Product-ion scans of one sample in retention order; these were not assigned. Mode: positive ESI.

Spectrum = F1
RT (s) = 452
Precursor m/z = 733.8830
mz	Relative intensity
89.0591	66.2
115.0747	13.7
119.0520	57.8
133.0857	100.0
144.0769	15.6
145.0679	18.9
147.0470	55.5
149.0438	11.8
159.1009	21.9
163.0783	40.9
166.0903	12.7
167.0553	20.4
177.1120	60.0
188.1024	11.3
189.0946	20.3
207.1049	52.0
221.1380	20.7
251.1311	35.6
299.0618	15.3
355.0700	35.2
356.0704	14.9
357.0672	12.3

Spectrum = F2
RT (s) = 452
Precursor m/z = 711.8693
mz	Relative intensity
89.0589	49.7
115.0753	12.8
119.0522	59.7
133.0856	100.0
145.0677	23.8
147.0469	59.2
149.0437	12.3
159.1014	12.8
163.0786	41.0
167.0550	15.7
177.1120	46.3
189.0942	23.3
203.0992	15.1
207.1045	55.4
208.1067	13.0
221.1382	14.7
239.0953	13.7
251.1310	35.0
299.0624	16.9
355.0702	36.0
356.0710	17.4
357.0681	13.4

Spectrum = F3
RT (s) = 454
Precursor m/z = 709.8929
mz	Relative intensity
89.0593	72.3
115.0751	22.9
119.0515	67.5
133.0858	100.0
145.0688	15.4
147.0463	73.8
159.1029	19.6
163.0792	60.2
167.0549	20.7
177.1128	64.9
189.0938	28.8
207.1052	67.4
221.1394	19.7
223.0656	15.5
233.1182	13.1
251.1313	30.8
283.1750	14.7
285.0097	15.0
299.0618	13.9
355.0708	53.0
356.0709	19.1
371.1010	15.5

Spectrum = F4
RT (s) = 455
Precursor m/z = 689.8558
mz	Relative intensity
89.0586	62.5
115.0752	17.2
119.0520	92.7
133.0854	100.0
145.0676	26.5
147.0465	62.6
149.0448	22.2
159.1012	15.4
163.0782	67.9
167.0559	25.7
177.1118	61.6
189.0932	20.9
207.1047	72.5
225.0428	18.0
239.0952	24.8
251.1304	40.9
285.0087	15.8
299.0615	35.1
355.0703	45.9
356.0714	21.0
357.0686	15.1
371.1023	15.3

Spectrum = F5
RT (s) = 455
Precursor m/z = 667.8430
mz	Relative intensity
89.0590	54.0
115.0741	16.8
119.0516	70.2
133.0856	100.0
145.0675	19.6
147.0469	62.5
149.0449	16.3
163.0780	39.7
167.0550	35.0
177.1120	52.7
189.0937	21.0
195.0507	11.9
207.1043	60.9
221.1374	14.3
225.0424	17.6
233.1189	13.9
239.0949	19.6
251.1306	25.9
285.0104	12.8
299.0609	22.2
355.0696	35.6
356.0695	13.1

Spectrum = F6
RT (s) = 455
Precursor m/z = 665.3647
mz	Relative intensity
89.0588	47.1
119.0520	100.0
133.0853	96.3
145.0679	30.0
147.0478	77.7
163.0780	65.4
165.0562	16.0
167.0553	36.0
177.1125	40.4
184.0736	17.5
189.0941	17.7
191.0732	15.6
207.1048	75.8
223.0614	13.5
225.0410	15.6
233.1191	15.9
239.0951	23.8
251.1313	37.8
285.0109	14.6
299.0624	26.7
355.0698	57.5
356.0712	24.0

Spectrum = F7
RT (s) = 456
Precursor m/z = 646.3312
mz	Relative intensity
89.0592	67.4
119.0517	76.9
133.0857	100.0
134.0889	11.3
145.0677	20.6
147.0467	52.6
149.0449	19.7
163.0776	42.7
167.0555	34.0
177.1111	24.4
189.0939	26.1
207.1043	49.9
225.0422	17.7
239.0939	21.6
251.1308	23.8
285.0092	12.9
299.0614	15.6
331.1720	13.0
355.0713	43.1
356.0711	17.9
357.0642	11.7

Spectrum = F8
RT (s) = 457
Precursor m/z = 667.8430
mz	Relative intensity
89.0599	54.5
115.0734	20.5
119.0520	100.0
133.0853	87.5
145.0684	17.8
147.0473	62.1
148.0502	21.6
159.1008	19.3
163.0783	52.3
167.0544	28.7
177.1115	33.0
184.0724	42.6
189.0941	26.4
195.0502	18.1
207.1044	59.9
221.1387	22.5
225.0435	24.3
239.0952	24.1
251.1301	34.7
299.0619	18.1
355.0695	40.9
357.0685	19.8

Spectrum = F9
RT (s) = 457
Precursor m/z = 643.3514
mz	Relative intensity
89.0587	42.8
115.0746	13.0
119.0518	99.1
133.0854	100.0
145.0669	27.2
147.0475	82.5
149.0452	19.2
163.0782	50.6
165.0575	11.1
167.0543	39.4
177.1118	32.6
189.0941	21.6
195.0505	14.9
207.1056	55.6
225.0424	13.5
233.1226	12.1
239.0953	18.6
251.1308	31.8
285.0084	18.3
299.0628	26.3
355.0699	46.4
356.0688	15.1

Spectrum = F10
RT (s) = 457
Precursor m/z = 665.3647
mz	Relative intensity
89.0591	45.8
119.0516	91.4
133.0850	75.5
134.0894	23.4
145.0676	33.4
147.0468	100.0
159.1010	30.2
163.0778	65.8
165.0580	28.8
167.0549	73.6
177.1099	41.2
184.0724	98.1
189.0951	37.2
195.0491	27.8
207.1037	56.1
208.1085	24.8
239.0952	31.3
251.1300	35.6
285.0065	21.6
355.0716	57.4
356.0728	23.7
371.0965	21.8

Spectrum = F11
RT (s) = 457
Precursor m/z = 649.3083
mz	Relative intensity
89.0584	7.5
119.0507	8.2
133.0847	8.6
147.0459	5.6
163.0772	4.1
167.0545	5.9
177.1121	5.4
195.0501	4.2
207.1029	4.2
221.1390	3.2
225.0441	3.6
239.0933	2.9
299.0638	4.5
355.0684	3.0
375.2047	4.0
629.2337	3.2
647.4137	3.6
649.3074	100.0

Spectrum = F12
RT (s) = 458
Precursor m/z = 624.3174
mz	Relative intensity
89.0594	14.6
115.0724	4.7
119.0515	25.2
133.0854	23.8
147.0473	15.8
149.0453	5.7
163.0787	11.9
167.0557	12.0
177.1112	8.9
207.1032	15.2
239.0948	5.1
299.0610	5.3
351.9609	5.5
355.0678	8.7
356.0737	6.9
393.0833	4.5
393.9729	4.8
475.9950	6.3
477.9900	4.4
540.0069	11.6
558.0145	6.0
622.0282	100.0

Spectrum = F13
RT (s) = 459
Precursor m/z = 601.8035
mz	Relative intensity
89.0593	62.9
119.0522	99.3
133.0857	76.8
145.0696	24.1
147.0469	82.5
149.0452	26.5
163.0780	100.0
167.0558	55.9
177.1127	28.8
189.0930	24.0
191.0739	18.4
207.1051	62.9
225.0444	25.7
239.0934	25.4
251.1326	37.2
285.0092	24.6
299.0606	33.4
355.0702	35.9
356.0714	18.3
357.0669	17.3

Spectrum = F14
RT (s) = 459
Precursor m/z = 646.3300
mz	Relative intensity
89.0586	69.1
115.0726	25.3
119.0518	68.6
133.0851	100.0
145.0697	57.7
147.0453	92.8
159.1000	24.7
163.0797	40.2
167.0547	58.3
177.1109	42.8
207.1026	79.9
208.1054	29.4
226.0441	34.0
251.1327	32.0
283.1707	36.6
295.0840	25.8
299.0632	28.3
355.0714	43.8
356.0743	28.3
393.0834	25.8
569.3130	29.4
586.2241	24.7

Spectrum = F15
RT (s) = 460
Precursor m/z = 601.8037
mz	Relative intensity
89.0591	70.4
119.0531	96.6
120.0522	24.6
121.0349	25.0
133.0858	100.0
147.0474	94.9
149.0480	41.5
163.0794	61.4
165.0613	28.0
167.0544	94.5
177.1156	25.0
187.1163	25.4
189.0970	27.1
207.1025	65.2
239.0939	39.8
251.1298	54.2
281.0482	32.6
299.0620	45.3
355.0698	78.0
509.1971	25.0
539.2025	30.1
585.2021	31.8

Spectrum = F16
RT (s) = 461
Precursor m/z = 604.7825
mz	Relative intensity
89.0580	10.2
123.0404	8.9
133.0843	17.1
145.0700	8.1
163.0741	8.0
167.0571	13.1
239.0878	9.1
263.1207	7.0
287.1488	8.9
299.0609	6.5
331.1695	6.9
542.1812	6.5
602.4195	6.9
604.7795	100.0

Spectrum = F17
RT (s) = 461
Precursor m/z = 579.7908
mz	Relative intensity
89.0604	39.3
119.0537	100.0
120.0529	26.4
133.0847	87.9
145.0660	27.3
147.0467	45.8
163.0798	73.1
167.0559	54.1
168.0562	26.4
171.1383	31.0
177.1122	33.8
197.0751	27.8
207.1027	31.9
239.0955	39.8
251.1292	48.1
255.2292	26.8
299.0602	31.9
355.0686	50.4
545.3419	72.2
577.3711	33.8
577.4039	39.8

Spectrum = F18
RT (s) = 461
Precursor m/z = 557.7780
mz	Relative intensity
89.0579	40.1
119.0528	100.0
133.0858	69.4
145.0668	24.8
147.0467	44.6
149.0432	52.5
167.0555	96.3
169.0497	38.8
177.1141	32.2
207.1060	54.2
223.0632	26.0
239.0913	39.3
251.1313	31.0
299.0616	51.7
541.1863	29.3
555.3678	29.8

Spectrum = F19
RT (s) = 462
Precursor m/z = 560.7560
mz	Relative intensity
83.0836	7.0
89.0594	9.6
117.0687	7.9
133.0858	8.9
147.0453	5.7
163.0783	10.7
167.0553	12.1
227.1313	7.0
233.1163	7.8
245.1319	5.5
263.1634	7.9
300.0640	5.7
309.2763	6.9
349.1845	6.5
539.2009	5.9
540.1968	6.4
560.7555	100.0

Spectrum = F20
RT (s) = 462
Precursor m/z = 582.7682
mz	Relative intensity
89.0596	13.7
116.0710	15.6
147.0439	16.0
147.1127	29.0
226.0573	14.5
233.0766	27.5
233.1483	13.4
249.1466	19.8
277.1744	14.1
285.1550	15.3
299.1609	13.4
300.0458	13.4
307.1145	17.6
352.2127	13.7
524.3501	16.0
545.3437	37.0
546.3555	15.6
579.3945	19.5
579.4351	21.4
579.6672	16.8
580.4155	21.4
582.7681	100.0

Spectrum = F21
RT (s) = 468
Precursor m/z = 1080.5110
mz	Relative intensity
89.0585	19.2
115.0765	18.1
119.0525	57.4
131.0698	21.0
133.0857	100.0
147.0463	56.5
159.1013	20.5
163.0786	46.7
165.0571	18.8
167.0569	23.4
177.1130	56.2
187.1136	23.2
189.0945	27.9
207.1041	71.6
251.1283	70.3
252.1323	21.7
295.1576	18.8
299.0588	25.7
359.0321	21.2
559.3142	28.3
601.3594	33.5
1080.5101	65.2

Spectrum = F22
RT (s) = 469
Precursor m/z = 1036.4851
mz	Relative intensity
89.0578	28.8
115.0742	26.8
119.0518	48.0
133.0858	100.0
145.0670	22.5
147.0466	57.4
159.1031	21.4
163.0781	75.1
177.1116	35.9
189.0929	18.3
191.0715	14.1
207.1044	73.7
221.1384	17.2
233.1195	17.8
251.1305	43.5
295.1565	27.3
299.0616	29.5
359.0338	12.9
515.2887	17.8
557.3350	27.9
558.3362	15.5
1036.4792	53.7

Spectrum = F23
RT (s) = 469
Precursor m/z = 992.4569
mz	Relative intensity
89.0602	35.3
115.0766	15.2
119.0520	49.6
133.0858	100.0
145.0676	12.2
147.0467	50.2
159.0982	23.4
163.0786	73.9
164.0817	12.1
165.0612	18.1
167.0553	20.5
177.1119	42.9
189.0930	31.0
191.0745	11.1
207.1045	79.6
233.1204	18.6
251.1306	71.5
252.1337	11.6
299.0606	22.3
513.3078	24.8
514.3121	11.3
992.4534	40.1

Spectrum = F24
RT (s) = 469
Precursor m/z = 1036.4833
mz	Relative intensity
89.0583	31.2
115.0745	20.5
119.0519	62.2
133.0849	100.0
134.0910	35.7
147.0471	34.9
159.1025	30.4
163.0782	55.9
177.1123	62.0
189.0941	34.3
207.1045	58.7
219.1284	20.5
227.1994	18.1
239.0959	21.2
249.1491	19.9
251.1309	50.9
281.0551	14.8
295.1557	18.7
299.0640	17.2
359.0338	21.8
557.3379	25.0
1036.4803	30.6

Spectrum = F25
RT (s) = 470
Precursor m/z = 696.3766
mz	Relative intensity
89.0591	42.7
119.0537	18.1
133.0862	100.0
145.0679	14.2
163.0782	13.6
166.0896	11.8
167.0537	12.4
177.1116	73.1
178.1155	15.1
188.1003	18.2
189.0935	12.7
221.1362	26.1
225.0434	14.6
233.1761	12.1
239.1485	20.5
283.1737	27.4
359.0287	13.1
391.1871	12.2
435.2210	17.5
463.2538	15.1
507.2857	14.0
613.3427	19.5

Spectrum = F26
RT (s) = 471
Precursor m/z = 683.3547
mz	Relative intensity
89.0584	33.7
119.0522	24.3
131.0699	11.4
133.0857	100.0
144.0754	18.2
145.0656	14.9
147.0472	11.6
166.0904	12.2
167.0529	15.3
175.1036	11.5
177.1125	84.0
188.1026	20.8
189.0941	11.9
221.1384	22.6
223.0646	12.4
283.1771	38.7
284.1790	11.1
331.1681	10.5
359.0292	12.3
525.2841	15.6
569.3229	11.9
657.3658	10.4

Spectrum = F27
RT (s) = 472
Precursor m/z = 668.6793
mz	Relative intensity
89.0586	34.6
119.0515	15.8
133.0861	100.0
144.0757	24.4
145.0706	9.0
166.0904	15.9
167.0562	18.0
177.1123	72.8
178.1147	12.3
184.0734	13.0
188.1025	11.3
207.1040	8.0
221.1377	15.6
239.1487	8.0
283.1752	28.7
287.1451	9.3
299.0633	9.9
331.1775	8.3
341.0162	10.4
437.2322	8.0
507.2715	10.1
657.3708	12.2

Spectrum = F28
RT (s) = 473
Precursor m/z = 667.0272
mz	Relative intensity
89.0589	40.8
119.0511	19.0
133.0853	97.4
144.0748	22.3
145.0676	14.6
163.0799	23.0
166.0884	15.2
167.0552	23.9
177.1119	100.0
184.0731	32.1
189.0942	19.8
207.1043	21.3
221.1390	41.6
239.1502	22.0
283.1745	53.0
331.1769	13.4
359.0270	16.5
419.2221	12.7
481.2606	14.8
525.2853	14.0
613.3386	13.7
657.3545	15.8

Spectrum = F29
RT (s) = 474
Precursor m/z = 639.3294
mz	Relative intensity
89.0597	40.0
119.0505	20.4
133.0859	95.5
134.0895	12.3
144.0771	17.9
145.0685	19.0
147.0478	11.7
163.0808	14.8
166.0902	24.6
167.0571	16.9
175.0950	14.5
177.1131	100.0
188.1045	21.4
221.1388	36.4
222.1408	13.2
283.1771	22.6
355.0711	15.3
359.0282	15.2
463.2544	11.9
479.2462	15.6
567.3002	13.3
613.3389	17.0

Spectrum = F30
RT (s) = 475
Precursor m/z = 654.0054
mz	Relative intensity
89.0594	49.0
133.0855	100.0
145.0664	21.9
163.0791	24.8
177.1137	65.3
188.1025	22.4
195.1219	13.2
223.0650	14.1
225.0433	17.5
251.1325	12.0
283.1803	26.7
287.1433	20.5
293.2117	12.3
295.0731	12.0
299.0648	14.6
359.0297	13.2
391.1899	17.9
435.2231	17.9
507.2812	13.0
569.3164	15.8
641.3761	14.1
651.4388	14.4

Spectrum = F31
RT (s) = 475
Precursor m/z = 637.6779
mz	Relative intensity
77.0059	13.2
89.0591	50.5
119.0521	31.2
133.0857	100.0
144.0752	23.1
145.0693	14.9
147.0461	15.4
149.0457	11.4
160.1108	11.5
163.0783	14.6
167.0554	18.6
177.1129	89.6
189.0953	11.3
195.1218	11.5
221.1401	21.0
243.1219	13.9
283.1758	28.2
299.0641	16.7
359.0299	14.5
360.0317	11.2
375.1961	11.3
525.2888	11.8

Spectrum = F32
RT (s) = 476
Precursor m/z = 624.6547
mz	Relative intensity
89.0583	8.2
119.0519	7.7
133.0854	25.8
144.0764	4.7
145.0695	8.3
163.0800	5.7
166.0931	4.7
167.0560	4.8
177.1120	21.5
188.1049	4.2
221.1415	5.7
225.0431	4.4
283.1771	11.1
393.9718	4.8
475.9909	4.9
477.9918	4.2
525.2917	4.7
540.0098	14.9
558.0159	4.4
569.3166	4.2
622.0308	100.0
623.0337	20.1

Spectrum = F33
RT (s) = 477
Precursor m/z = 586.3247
mz	Relative intensity
89.0592	66.9
115.0576	25.3
116.0747	27.9
119.0527	47.4
133.0844	100.0
163.0614	34.4
163.0843	26.6
166.0935	26.0
177.1121	60.4
205.0675	29.2
207.1071	31.2
221.1353	44.8
251.0424	33.8
287.1492	46.1
341.0154	25.3
359.0277	48.0
419.2203	32.5
435.2400	27.9
567.3907	27.3
582.6044	26.6
582.9491	33.1
583.9407	40.3

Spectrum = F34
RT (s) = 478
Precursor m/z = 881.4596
mz	Relative intensity
89.0593	38.5
115.0755	23.2
119.0516	43.7
133.0857	100.0
134.0895	11.8
144.0775	20.1
145.0673	18.3
147.0466	43.8
159.1017	23.5
163.0780	30.5
166.0898	19.4
175.0967	10.5
177.1121	58.3
188.1034	15.4
189.0944	22.4
207.1045	52.3
221.1377	19.3
233.1210	14.5
251.1315	40.3
295.1575	10.4
355.0697	11.7
881.4578	18.5

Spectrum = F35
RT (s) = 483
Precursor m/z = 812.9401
mz	Relative intensity
87.0427	9.8
89.0595	26.9
115.0745	13.4
119.0519	43.9
133.0859	100.0
145.0682	16.2
147.0468	54.2
159.1010	21.2
163.0786	36.2
167.0544	12.3
177.1118	42.5
189.0930	10.7
207.1047	49.2
208.1064	9.4
221.1385	11.8
233.1192	13.4
251.1304	27.2
295.1573	10.7
299.0607	10.1
355.0682	12.8
359.0281	10.6
429.0880	9.9

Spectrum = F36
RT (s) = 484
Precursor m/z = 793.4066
mz	Relative intensity
89.0590	27.8
115.0745	14.2
119.0518	40.7
133.0857	100.0
145.0665	15.5
147.0467	38.9
159.1009	12.6
163.0789	24.4
177.1125	47.2
189.0932	28.1
205.1275	11.1
207.1054	47.2
221.1393	10.6
223.0638	11.1
225.0426	17.0
231.1402	12.2
239.0968	20.1
251.1314	22.8
283.1727	13.7
355.0703	13.3
359.0276	15.1
429.0879	10.7

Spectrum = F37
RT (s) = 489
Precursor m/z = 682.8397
mz	Relative intensity
89.0591	48.3
115.0745	11.5
119.0521	74.9
133.0857	100.0
145.0675	22.7
147.0472	57.8
148.0498	11.5
149.0443	20.2
159.1013	18.2
163.0783	54.9
167.0553	37.2
177.1120	26.5
189.0942	25.2
207.1046	53.9
223.0628	11.8
225.0427	19.7
239.0948	20.1
251.1304	34.6
299.0627	16.8
355.0690	17.5
359.0276	18.9
657.2396	11.7

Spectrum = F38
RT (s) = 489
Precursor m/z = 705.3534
mz	Relative intensity
89.0590	55.6
119.0514	90.4
133.0858	100.0
134.0897	15.4
145.0680	24.4
147.0472	61.1
163.0782	45.3
167.0558	36.9
177.1107	39.2
189.0933	39.6
207.1052	64.6
223.0636	13.2
225.0448	23.1
239.0931	24.4
251.1314	42.4
295.1590	14.6
299.0607	30.1
355.0672	23.9
356.0679	13.9
359.0283	25.4
429.0859	13.3
430.0811	13.9

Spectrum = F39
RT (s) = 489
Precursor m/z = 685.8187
mz	Relative intensity
89.0588	5.0
119.0520	7.4
133.0854	6.7
147.0475	5.7
149.0434	2.7
163.0792	2.9
167.0555	4.0
177.1115	1.9
189.0942	1.7
207.1041	4.9
225.0432	2.1
239.0938	3.0
251.1290	1.8
299.0620	1.8
657.2437	1.5
685.8179	100.0

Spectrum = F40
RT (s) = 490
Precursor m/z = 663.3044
mz	Relative intensity
89.0594	3.8
119.0523	7.2
133.0858	6.1
145.0690	1.5
147.0477	5.1
149.0443	3.8
163.0785	3.9
167.0555	5.0
177.1136	1.5
189.0926	1.9
207.1044	3.0
225.0412	1.9
239.0949	3.6
299.0614	1.5
355.0683	1.6
359.0296	1.6
663.3034	100.0

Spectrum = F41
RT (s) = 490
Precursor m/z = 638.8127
mz	Relative intensity
77.0036	18.5
89.0588	62.5
119.0520	97.8
120.0544	15.0
133.0858	87.0
145.0670	30.2
147.0468	100.0
149.0459	18.9
159.1011	24.6
163.0782	70.0
167.0555	68.7
177.1117	24.5
189.0928	27.3
207.1044	86.7
223.0614	25.6
225.0422	21.4
239.0948	49.2
251.1296	30.1
299.0611	18.9
355.0708	22.0
359.0279	29.4

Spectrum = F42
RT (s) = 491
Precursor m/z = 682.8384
mz	Relative intensity
77.0066	18.2
89.0585	49.6
119.0510	77.0
120.0543	20.3
133.0861	100.0
134.0892	29.1
145.0658	31.9
147.0486	82.0
163.0778	40.8
165.0588	25.8
167.0553	30.1
177.1125	40.5
202.1073	20.5
207.1038	68.8
225.0417	29.9
239.0937	56.7
251.1282	38.0
299.0623	22.3
355.0707	44.0
356.0652	24.6
359.0273	47.6
429.0891	26.1

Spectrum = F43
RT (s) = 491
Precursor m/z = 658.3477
mz	Relative intensity
75.0256	21.7
89.0584	54.5
119.0511	96.4
133.0858	100.0
145.0683	26.2
147.0466	89.4
149.0444	26.0
163.0771	86.0
167.0551	54.5
177.1116	54.5
189.0939	22.8
191.0719	22.6
207.1044	77.8
221.0829	22.6
223.0656	27.9
225.0444	40.1
239.0950	27.9
251.1299	43.7
299.0603	28.8
355.0678	37.3
359.0328	39.9
429.0862	24.4

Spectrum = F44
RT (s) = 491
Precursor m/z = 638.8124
mz	Relative intensity
89.0583	50.0
119.0517	100.0
133.0854	57.4
145.0685	21.3
147.0467	41.1
149.0439	21.7
163.0781	37.8
165.0557	16.3
167.0555	46.6
177.1111	15.0
207.1035	34.0
208.1021	12.5
221.0822	12.6
225.0434	20.4
239.0947	39.9
251.1298	16.0
299.0627	15.4
341.0214	12.8
355.0692	13.0
359.0273	15.2
360.0222	11.8
613.2071	14.9

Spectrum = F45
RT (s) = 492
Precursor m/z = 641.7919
mz	Relative intensity
89.0604	7.7
119.0516	6.8
133.0864	6.8
143.1136	2.6
147.0485	5.2
149.0444	2.9
163.0771	4.3
167.0556	6.2
177.1090	3.3
189.1096	3.5
207.1038	5.1
209.1065	3.2
225.0432	2.8
239.0947	6.9
241.0869	2.6
251.1292	2.7
355.0720	3.6
356.0724	4.2
369.2241	3.8
387.2382	3.2
455.3634	2.9
641.7909	100.0

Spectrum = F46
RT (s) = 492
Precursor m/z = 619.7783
mz	Relative intensity
89.0587	4.4
119.0524	5.3
133.0873	3.0
147.0463	5.6
149.0437	2.6
163.0771	3.9
167.0555	7.2
177.1127	4.6
207.1028	2.5
239.0946	3.2
299.0597	2.8
393.9762	2.1
455.9942	2.4
475.9936	2.5
540.0062	8.4
558.0176	4.0
619.7781	100.0

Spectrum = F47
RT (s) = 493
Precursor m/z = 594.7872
mz	Relative intensity
89.0583	65.2
119.0526	94.7
133.0867	100.0
145.0661	36.0
147.0473	60.2
149.0454	37.2
163.0784	56.1
167.0556	58.4
168.0587	42.5
189.0916	22.1
195.0500	27.7
207.1054	39.5
225.0418	51.9
239.0950	53.1
240.0945	24.8
251.1314	43.4
299.0648	23.3
355.0692	33.3
356.0647	20.9
359.0332	25.7

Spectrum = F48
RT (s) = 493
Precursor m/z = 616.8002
mz	Relative intensity
89.0584	45.2
103.0209	23.1
119.0510	45.2
133.0849	100.0
134.0899	17.9
145.0688	25.6
147.0494	62.2
149.0461	17.3
163.0797	44.6
167.0540	69.5
177.1112	41.7
189.0940	35.6
207.1053	22.4
224.0712	20.2
281.0509	16.3
295.1544	16.0
299.0625	16.7
333.1648	26.9
347.2210	17.9
356.0705	17.9
359.0280	23.7

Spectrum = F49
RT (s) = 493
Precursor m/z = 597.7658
mz	Relative intensity
77.0071	3.7
89.0575	6.2
119.0516	5.1
133.0868	5.5
146.0734	2.8
147.0483	3.2
163.0784	3.9
167.0555	8.5
239.0920	3.1
251.1306	3.4
349.1816	3.4
597.7641	100.0

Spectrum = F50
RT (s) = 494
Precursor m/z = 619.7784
mz	Relative intensity
133.0858	11.8
147.0461	10.8
149.0470	8.3
163.0790	9.9
167.0561	8.1
225.0422	13.2
287.9406	9.6
292.9246	7.1
350.9540	7.8
351.9568	7.5
353.9575	9.6
393.9742	11.4
455.9888	17.7
477.9893	14.1
540.0082	33.9
558.0189	10.2
617.4310	9.2
619.7793	100.0

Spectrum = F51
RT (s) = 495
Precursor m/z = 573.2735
mz	Relative intensity
89.0601	42.2
103.0224	33.3
119.0525	100.0
133.0843	30.4
145.0683	23.0
147.0455	79.9
149.0431	20.1
163.0767	28.4
165.0597	19.1
167.0568	59.3
168.0582	26.5
225.0444	27.4
239.0953	33.8
299.0634	34.3
299.0985	20.1
305.1584	22.5
317.1778	49.0
355.0482	19.1
359.0294	29.4
360.0346	21.6

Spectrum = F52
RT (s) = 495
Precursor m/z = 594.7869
mz	Relative intensity
89.0592	56.5
103.0224	44.6
119.0543	82.6
122.0372	44.6
133.0853	70.7
147.0493	50.0
162.0653	39.1
163.0801	100.0
167.0564	71.7
169.0537	64.1
175.1452	55.4
177.1124	69.6
190.1106	40.2
195.0518	48.9
207.1036	95.7
284.1812	42.4
310.3112	77.2
331.1698	54.3
337.1947	50.0
397.3863	45.7
425.2722	45.7
592.4351	54.3

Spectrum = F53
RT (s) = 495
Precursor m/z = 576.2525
mz	Relative intensity
87.0473	6.9
97.0594	6.7
107.0511	10.2
110.0764	7.5
119.0524	11.1
149.0682	6.5
167.0568	11.3
168.0551	7.1
169.0465	13.6
177.1089	11.5
214.0671	6.9
298.3526	9.2
300.0533	11.7
317.1666	6.7
319.1513	6.5
338.2560	7.3
351.2972	6.5
442.2346	6.7
541.2483	6.5
576.2503	100.0

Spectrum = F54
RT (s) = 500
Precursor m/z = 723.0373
mz	Relative intensity
89.0582	45.3
119.0522	20.9
131.0726	11.7
133.0857	95.5
144.0775	21.6
145.0680	12.9
177.1125	100.0
188.1023	16.2
189.0924	12.1
199.0946	18.0
207.1044	15.4
210.1163	11.2
221.1381	38.1
239.1481	12.9
281.0478	12.6
283.1766	49.0
299.0602	22.3
391.1912	13.4
525.2920	12.5
569.3169	11.9
613.3361	10.5
701.3930	13.7

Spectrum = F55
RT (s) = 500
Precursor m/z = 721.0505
mz	Relative intensity
87.0426	16.9
89.0587	37.9
133.0853	100.0
144.0776	26.5
147.0471	15.8
166.0891	23.5
175.0996	20.9
177.1120	96.4
188.1035	13.7
195.1212	15.2
207.1014	14.6
221.1382	28.9
225.0394	10.9
243.1217	10.8
254.1441	10.2
265.1628	14.4
283.1744	46.6
299.0627	18.5
344.9782	13.0
355.0689	10.6
613.3376	10.7
657.3683	10.8

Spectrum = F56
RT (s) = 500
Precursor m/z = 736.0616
mz	Relative intensity
89.0588	13.2
121.0348	5.9
133.0858	19.6
134.0886	5.1
135.0473	6.0
166.0915	11.1
167.0546	4.6
169.0369	6.0
177.1110	28.5
178.1131	4.6
188.1090	6.5
221.1370	12.1
239.0949	5.7
265.1646	5.3
283.1753	6.4
309.2764	5.7
479.2480	5.5
657.3776	5.6
710.3505	8.1
733.3906	7.1
733.5442	100.0
734.5475	48.4

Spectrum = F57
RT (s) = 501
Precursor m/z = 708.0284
mz	Relative intensity
89.0593	35.0
119.0527	15.6
133.0858	100.0
144.0770	27.6
166.0895	23.2
167.0552	14.9
177.1126	90.8
188.1029	17.3
189.0933	10.3
207.1023	11.6
210.1185	14.7
221.1377	29.0
232.1322	12.2
239.1505	10.4
283.1741	30.0
287.1469	10.8
299.0621	21.1
300.0622	13.8
331.1729	12.5
391.1935	13.0
525.2902	13.5
657.3674	11.5

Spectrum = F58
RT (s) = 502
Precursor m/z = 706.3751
mz	Relative intensity
89.0593	36.8
133.0862	100.0
134.0893	10.4
145.0656	13.4
147.0470	13.2
166.0915	23.9
167.0535	22.1
175.0964	11.2
177.1116	74.5
188.1003	16.3
199.0924	14.5
210.1195	16.6
221.1378	32.6
239.1493	11.2
251.1303	10.6
283.1748	19.5
299.0633	17.9
359.0276	14.3
463.2565	11.5
569.3112	16.6
613.3383	12.0
657.3693	13.4

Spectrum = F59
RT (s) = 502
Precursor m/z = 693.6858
mz	Relative intensity
89.0594	35.0
119.0513	15.1
131.0703	14.3
133.0861	100.0
134.0883	10.5
144.0772	35.9
147.0486	9.0
149.0444	9.0
166.0886	20.2
167.0555	16.7
177.1123	93.6
188.1027	10.0
189.0919	14.9
221.1362	22.8
239.1501	12.7
283.1760	29.4
287.1464	12.5
299.0616	15.4
525.2892	10.0
613.3388	15.3
690.5193	24.1
691.5262	14.2

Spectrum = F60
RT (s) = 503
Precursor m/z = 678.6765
mz	Relative intensity
89.0592	37.1
133.0856	100.0
134.0883	10.3
144.0771	17.5
145.0698	9.9
166.0888	33.8
167.0563	10.3
175.0963	10.5
177.1120	81.1
178.1167	12.3
188.1033	16.4
210.1164	13.2
221.1386	21.3
225.0399	8.2
239.0946	14.0
283.1754	26.4
299.0616	16.1
419.2254	12.9
479.2507	11.4
525.2866	9.7
551.3223	9.4
613.3327	12.8

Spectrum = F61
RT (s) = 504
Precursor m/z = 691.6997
mz	Relative intensity
87.0430	28.7
89.0592	45.9
119.0530	42.3
133.0858	96.4
144.0751	16.5
166.0912	18.3
167.0556	38.5
177.1129	100.0
188.1014	24.0
189.0940	16.3
199.0916	20.1
221.1392	56.3
231.1424	21.3
239.1500	27.4
281.0491	17.4
283.1754	55.0
327.1982	17.0
613.3435	17.2
665.6514	17.2
665.9863	32.3
666.3209	20.1
689.5141	32.8

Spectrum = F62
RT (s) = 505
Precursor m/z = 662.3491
mz	Relative intensity
89.0588	31.4
119.0519	21.0
133.0857	100.0
134.0898	10.6
144.0781	28.1
145.0663	10.9
147.0467	15.8
166.0897	10.9
167.0549	15.0
177.1118	84.5
188.1026	14.9
221.1373	23.2
239.0952	14.3
283.1755	19.1
299.0612	13.3
300.0625	11.9
375.2014	11.3
463.2554	16.5
495.2675	24.4
507.2795	12.4
551.3204	12.7
569.3185	18.9

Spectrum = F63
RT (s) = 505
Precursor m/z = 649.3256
mz	Relative intensity
89.0592	28.3
119.0511	16.2
133.0853	100.0
144.0756	24.1
145.0695	17.2
147.0490	10.1
159.0984	10.7
166.0901	19.6
167.0557	31.6
177.1125	93.8
178.1142	12.8
188.1031	15.8
221.1386	32.3
225.0429	10.5
239.0951	20.9
239.1487	11.5
283.1751	33.7
299.0616	22.1
391.1974	10.9
463.2495	13.3
523.2722	10.4
525.2885	12.3

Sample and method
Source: Homo sapiens
Acquired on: maXis
Extract: methanol 100%
Treatment: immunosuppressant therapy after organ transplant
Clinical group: transplant recipients, chronic illness
Method: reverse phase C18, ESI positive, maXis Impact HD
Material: hand skin swab
Time: clinic visit
Side: Right
Title: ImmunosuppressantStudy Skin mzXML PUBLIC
